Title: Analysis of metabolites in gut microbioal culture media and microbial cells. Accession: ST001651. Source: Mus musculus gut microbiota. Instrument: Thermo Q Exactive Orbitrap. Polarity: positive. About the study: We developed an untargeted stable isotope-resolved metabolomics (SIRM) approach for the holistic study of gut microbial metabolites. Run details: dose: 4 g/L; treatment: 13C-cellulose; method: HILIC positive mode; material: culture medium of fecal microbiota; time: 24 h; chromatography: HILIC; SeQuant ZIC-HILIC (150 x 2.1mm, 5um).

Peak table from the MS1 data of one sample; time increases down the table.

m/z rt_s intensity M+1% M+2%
113.1075 264 8.2e5 - -
169.0178 264 7.7e5 - -
132.1117 264 6.9e5 - -
139.1228 264 6.2e5 - -
214.1069 264 6.0e5 - -
206.1019 264 5.3e5 - -
119.0897 264 4.8e5 - -
158.0922 265 3.1e6 - -
203.0481 265 1.7e6 - -
241.0128 265 1.2e6 - -
353.1333 265 1.0e6 - -
137.0707 265 8.8e5 - -
282.1554 265 8.0e5 - -
132.1102 265 7.4e5 - -
93.1211 265 6.6e5 - -
167.1541 265 6.2e5 - -
87.0938 265 5.8e5 - -
127.0503 265 5.6e5 - -
136.1151 265 5.1e5 - -
164.0374 265 4.5e5 - -
151.1228 266 1.5e6 - -
210.1001 266 1.2e6 - -
154.0860 266 8.8e5 - -
110.0603 266 6.6e5 - -
151.0422 266 4.8e5 - -
132.1133 266 4.6e5 - -
139.0716 268 4.9e6 - -
140.0750 268 2.3e6 - -
173.0917 268 1.5e6 - -
114.0663 269 4.9e6 - -
70.0658 269 3.4e6 - -
249.0898 269 6.0e5 - -
126.0662 271 3.2e6 - -
132.1059 271 2.5e6 - -
161.0918 271 1.5e6 - -
228.0973 271 5.3e5 - -
210.0870 271 4.7e5 - -
149.0595 272 4.7e6 - -
146.1174 272 1.4e6 - -
192.0685 272 5.1e5 - -
